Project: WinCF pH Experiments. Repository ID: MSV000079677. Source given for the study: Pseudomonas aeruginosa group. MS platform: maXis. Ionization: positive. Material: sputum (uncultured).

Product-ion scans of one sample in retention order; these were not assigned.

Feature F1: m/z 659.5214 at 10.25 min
68.9449 ... 0.08
118.9019 ... 0.08
124.0876 ... 0.08
134.0905 ... 0.07
140.0760 ... 0.13
148.0897 ... 0.08
151.1092 ... 0.06
166.0968 ... 0.07
167.0892 ... 0.06
213.1521 ... 0.07
268.2933 ... 0.11
291.1480 ... 0.07
352.2402 ... 0.07
445.3322 ... 0.07
603.5168 ... 0.10
657.4963 ... 0.10
657.6266 ... 0.07
659.5228 ... 1.00

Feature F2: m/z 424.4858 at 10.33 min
95.0846 ... 0.06
133.1023 ... 0.07
137.0945 ... 0.05
137.1307 ... 0.05
165.0892 ... 0.05
172.1731 ... 0.09
175.0343 ... 0.06
179.1875 ... 0.05
200.2445 ... 0.06
212.2327 ... 0.07
226.2494 ... 0.05
228.2541 ... 0.05
268.2961 ... 0.06
282.1452 ... 0.05
282.3095 ... 0.10
349.3616 ... 0.06
421.7992 ... 0.06
424.4854 ... 1.00

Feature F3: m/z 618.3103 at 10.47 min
127.1125 ... 0.08
254.2679 ... 0.08
256.2614 ... 0.09
315.0605 ... 0.21
315.1088 ... 0.08
317.0403 ... 0.11
333.0646 ... 0.37
335.0654 ... 0.15
351.1622 ... 0.08
356.0888 ... 0.10
492.5410 ... 0.08
520.9863 ... 0.09
521.2218 ... 1.00
522.2244 ... 0.35
523.2242 ... 0.38
524.2208 ... 0.13
540.0154 ... 0.08
577.2866 ... 0.12

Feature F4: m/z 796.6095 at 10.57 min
72.0148 ... 0.05
98.9844 ... 0.05
115.1023 ... 0.05
132.1290 ... 0.05
146.9855 ... 0.04
150.1618 ... 0.05
181.0356 ... 0.04
184.0717 ... 1.00
185.0759 ... 0.11
195.0048 ... 0.09
360.1879 ... 0.05
525.5201 ... 0.04
606.5549 ... 0.04
608.5565 ... 0.04
655.5615 ... 0.05
735.5400 ... 0.04
794.5919 ... 0.10
796.6191 ... 0.04

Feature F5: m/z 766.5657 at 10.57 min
137.0475 ... 0.08
146.9807 ... 0.08
164.0083 ... 0.18
166.0145 ... 0.09
184.0720 ... 1.00
185.0760 ... 0.20
186.1419 ... 0.09
206.0517 ... 0.07
330.2724 ... 0.09
341.3016 ... 0.11
389.3101 ... 0.16
439.4932 ... 0.08
623.5273 ... 0.07
625.5011 ... 0.09
627.5290 ... 0.11
628.5406 ... 0.13
670.5118 ... 0.08
709.5122 ... 0.07

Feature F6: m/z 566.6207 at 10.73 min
240.2682 ... 0.18
254.2823 ... 0.31
256.2641 ... 0.26
268.2954 ... 0.40
280.3085 ... 0.17
282.3141 ... 1.00
283.3121 ... 0.27
283.3507 ... 0.19
284.2937 ... 0.55
285.2971 ... 0.18
310.3143 ... 0.18
324.3212 ... 0.17
510.5606 ... 0.36
520.5740 ... 0.33
522.5549 ... 0.21
563.6026 ... 0.18
564.6161 ... 0.35
566.6240 ... 0.26

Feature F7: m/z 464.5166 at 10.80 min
67.0647 ... 0.18
113.0962 ... 0.14
124.0829 ... 0.24
171.1441 ... 0.18
181.9546 ... 0.21
193.0504 ... 0.17
228.2391 ... 0.14
233.1147 ... 0.14
240.2679 ... 0.38
254.2816 ... 0.23
258.2754 ... 0.14
268.3008 ... 0.15
294.1158 ... 0.15
418.3484 ... 0.18
424.4456 ... 0.28
450.4930 ... 0.16
462.4987 ... 0.14
464.5166 ... 1.00

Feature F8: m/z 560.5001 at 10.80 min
113.0729 ... 0.04
124.0829 ... 0.04
125.0858 ... 0.04
140.0803 ... 0.04
163.0041 ... 0.04
166.0965 ... 0.04
185.1269 ... 0.04
201.1259 ... 0.04
228.2330 ... 0.05
281.3110 ... 0.04
282.3021 ... 0.04
284.2592 ... 0.04
284.2945 ... 0.11
339.3398 ... 0.04
445.3564 ... 0.04
522.5565 ... 0.06
523.5529 ... 0.04
560.4997 ... 1.00

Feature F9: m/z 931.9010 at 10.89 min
261.2583 ... 0.73
263.2731 ... 0.35
265.2215 ... 0.45
267.1628 ... 0.37
270.0070 ... 0.43
270.1932 ... 0.38
272.1878 ... 0.82
272.2492 ... 0.39
273.1316 ... 0.54
337.3250 ... 0.40
522.6366 ... 0.38
523.6679 ... 0.53
597.5836 ... 1.00
598.5782 ... 0.49
599.5850 ... 0.85
615.5845 ... 0.39
616.5855 ... 0.36
663.5588 ... 0.45

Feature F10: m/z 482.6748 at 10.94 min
103.8578 ... 0.05
149.0528 ... 0.05
240.2695 ... 0.03
258.2420 ... 0.04
306.9958 ... 0.04
427.4377 ... 0.04
441.3638 ... 0.04
448.2107 ... 0.04
450.2881 ... 0.04
455.8357 ... 0.05
464.6576 ... 0.23
464.7271 ... 0.05
464.8144 ... 0.04
465.6602 ... 0.06
466.6592 ... 0.03
478.1704 ... 0.03
480.6626 ... 0.09
482.6741 ... 1.00

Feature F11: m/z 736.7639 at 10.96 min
104.1356 ... 0.07
125.0374 ... 0.06
135.1599 ... 0.07
140.1135 ... 0.05
183.9058 ... 0.06
184.1283 ... 1.00
185.1322 ... 0.20
200.1254 ... 0.05
241.2911 ... 0.07
256.3161 ... 0.07
269.3341 ... 0.06
441.3974 ... 0.06
553.4753 ... 0.06
591.7300 ... 0.06
607.5764 ... 0.08
609.5831 ... 0.09
663.6525 ... 0.11
665.6637 ... 0.06

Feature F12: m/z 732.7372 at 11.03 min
177.1698 ... 0.07
184.1294 ... 1.00
185.1379 ... 0.11
195.2318 ... 0.07
339.3915 ... 0.19
340.3913 ... 0.12
392.4177 ... 0.11
549.6531 ... 0.07
590.7388 ... 0.14
607.5779 ... 0.16
663.6555 ... 0.08
664.6447 ... 0.07
686.6562 ... 0.10
687.6505 ... 0.45
688.6553 ... 0.35
689.6722 ... 0.10
729.7388 ... 0.07
730.7408 ... 0.07
